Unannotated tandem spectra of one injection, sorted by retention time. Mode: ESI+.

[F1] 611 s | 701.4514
High [>33%]: m/z 355.0688,698.4519,223.0633,299.0657,369.1929,359.0288,149.0450,222.0919,153.0533,643.5594

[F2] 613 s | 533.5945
High [>33%]: m/z 363.1705,282.2838,254.2847,282.3198,531.3661,123.0416,271.1128,313.1606,366.1734,447.2785,530.3826

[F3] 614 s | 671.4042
High [>33%]: m/z 669.5243
Mid [8-33%]: m/z 507.4160,338.3470,508.4140,339.2306,209.0784,653.5125,123.0444,669.3295,415.2306,340.2459,668.4997,584.4007,611.3350,284.8120,567.5015
Low [<8%]: m/z 259.1321,387.2059

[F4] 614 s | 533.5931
High [>33%]: m/z 363.1702,282.2769,531.3763,307.1136,284.3279,531.3571,355.0702,431.3463,299.3024,416.7788,417.2122,251.0924

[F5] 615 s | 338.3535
High [>33%]: m/z 83.0863,69.0698,97.1015,81.0706,95.0851,111.0807,121.1015,100.0760,93.0695,97.0648,135.1157,149.1319,114.0910,107.0853,67.0539,71.0853,109.1007,86.0604

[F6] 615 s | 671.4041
High [>33%]: m/z 669.5240,339.2269
Mid [8-33%]: m/z 508.4136,338.3460,507.4236,583.4136,340.2265,123.0421,668.5099,312.2981,365.8620,602.4860,210.1144,209.0812,351.1341,653.4943,262.1565,328.9502

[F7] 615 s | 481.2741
High [>33%]: m/z 479.2435,237.1086,479.2927,235.1322,181.0788,193.0818,293.1264

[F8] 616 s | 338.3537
High [>33%]: m/z 83.0857,97.1017,95.0862,69.0705,107.0855,135.1170,93.0698,121.1015,81.0700,114.0915,149.1332,100.0760,111.0803,79.0540
Mid [8-33%]: m/z 109.1006,97.0664,125.0957,128.1075

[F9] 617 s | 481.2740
High [>33%]: m/z 237.1118,479.2634,235.1357,295.1489,223.0896,123.0409,267.1208,124.0877,276.2765,267.0847,179.0760

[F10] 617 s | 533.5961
High [>33%]: m/z 363.1783,282.2791,250.1750,531.3768,89.0585,181.0811,307.1140,282.3089,259.1289,367.1781,456.1706,277.1764,309.1659

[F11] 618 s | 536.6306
High [>33%]: m/z 533.5807,282.2804,283.2814,363.1729,307.1119
Mid [8-33%]: m/z 355.0658,251.0527,534.5833,254.2838,161.0994,284.3343,73.0496,481.2643,197.0798,209.0864,365.1883,534.5020,124.0861

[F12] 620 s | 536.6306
High [>33%]: m/z 282.2799
Mid [8-33%]: m/z 284.3290,307.1108,283.2849,533.5757,251.0470,254.2865,363.1738,282.3168,281.2950,534.5809
Low [<8%]: m/z 71.0866,123.0436,85.1012,123.0825,121.1014,299.0591,73.0468

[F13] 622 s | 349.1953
High [>33%]: m/z 347.1691,235.0921,124.0900,123.0786,263.1223,293.1429,291.1353

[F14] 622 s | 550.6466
High [>33%]: m/z 298.3470,333.1510,547.4908,299.3457,547.3440,347.1820,163.0768,389.2348,548.2853,271.1114,223.0978,548.6068

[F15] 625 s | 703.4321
High [>33%]: m/z 671.3814
Mid [8-33%]: m/z 672.3851,483.2318,673.3905,297.0784,701.3924,645.3611,329.1626,685.3970
Low [<8%]: m/z 123.0402,355.0690,144.0771,699.8865,647.3466,646.3774,369.1703,52.0183,368.3906

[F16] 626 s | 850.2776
High [>33%]: m/z 355.0703,371.1007
Mid [8-33%]: m/z 356.0696,429.0883,357.0684,223.0635,299.0610,372.1032,359.0275,445.1185,373.0959,297.0828,281.0507,341.0190,430.0898,431.0858,360.0282
Low [<8%]: m/z 446.1191

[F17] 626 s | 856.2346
High [>33%]: m/z 355.0687,357.0703,356.0702,372.1018,371.1011,431.0878,373.0965
Mid [8-33%]: m/z 374.0996,299.0655,223.0651,358.0659,448.1161,300.0664,361.0275,447.1155,360.0285,359.0304,430.0892

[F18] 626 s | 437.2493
High [>33%]: m/z 435.2227
Mid [8-33%]: m/z 267.1187,419.1782,179.1055,291.1948,281.1022,181.0871,435.2733

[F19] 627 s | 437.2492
High [>33%]: m/z 435.2224,209.0766
Mid [8-33%]: m/z 196.9950,193.0828,197.1100,279.1219,351.1752,113.9628,205.0979

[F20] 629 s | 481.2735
High [>33%]: m/z 479.2413
Mid [8-33%]: m/z 123.0397,421.1965,181.0881,179.1119,267.1179,163.0713,121.0618,235.1352,341.1673

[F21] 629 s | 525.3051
High [>33%]: m/z 522.5916,523.2766
Mid [8-33%]: m/z 179.0694,137.0584,523.5999,357.2065,523.2381,270.3201,465.2277,124.0879,300.0621,167.0642,190.9097,523.3530,219.1353,315.1905,395.1720,205.0792

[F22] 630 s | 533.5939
High [>33%]: m/z 282.2799,282.3179,254.2849,281.3027,363.1732,307.1079,283.3200
Mid [8-33%]: m/z 124.0869,284.3365,531.3748,333.1775,531.4797,197.0090,137.0567,377.1838,407.2758

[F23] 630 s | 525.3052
High [>33%]: m/z 522.5994,523.6008
Mid [8-33%]: m/z 523.2378,193.0857,139.0763,507.4073,251.0834,375.2153,195.0629,198.0521

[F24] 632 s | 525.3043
High [>33%]: m/z 523.6063,522.5958,523.2770
Mid [8-33%]: m/z 323.1513,137.0558,123.0400,522.3339

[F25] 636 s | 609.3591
High [>33%]: m/z 607.3237,439.1984,123.0399,179.0693,266.9915,377.1989,607.3718,237.1241,251.0925,219.0936,224.0622,235.1044,177.0927,323.1050,261.1540,353.1975,359.0343

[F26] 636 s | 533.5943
High [>33%]: m/z 307.1071,282.3179,282.2817,254.2838,531.4764,299.3068,531.3762,251.0413,363.1650,281.2957,284.3309,137.0581,85.1001,133.0870
Mid [8-33%]: m/z 365.1659,123.0403,530.3740,158.9642

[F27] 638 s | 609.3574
High [>33%]: m/z 607.3248,237.1103,251.1260,356.0778
Mid [8-33%]: m/z 337.2115,525.2870,351.1713,287.1201,607.5001,284.2645,123.0447,279.1178,503.4680,607.7864

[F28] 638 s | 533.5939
High [>33%]: m/z 531.4843,282.2747,363.1755,254.2852,307.1092,282.3106,284.3299,193.0811
Mid [8-33%]: m/z 197.0778,531.3787,419.2370,283.2874,117.9584,239.0934,207.0979,283.3266,121.0996,363.2453

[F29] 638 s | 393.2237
High [>33%]: m/z 391.2049
Mid [8-33%]: m/z 149.0212,237.1149,197.2021,235.1311

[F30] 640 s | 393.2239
High [>33%]: m/z 391.2094,221.1138,391.1551
Mid [8-33%]: m/z 123.0780,333.1720,335.1774,193.0502

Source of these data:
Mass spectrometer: maXis
Study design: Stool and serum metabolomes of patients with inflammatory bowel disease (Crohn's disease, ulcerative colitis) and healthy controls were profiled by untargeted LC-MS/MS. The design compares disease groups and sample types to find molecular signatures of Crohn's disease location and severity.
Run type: blank
Project: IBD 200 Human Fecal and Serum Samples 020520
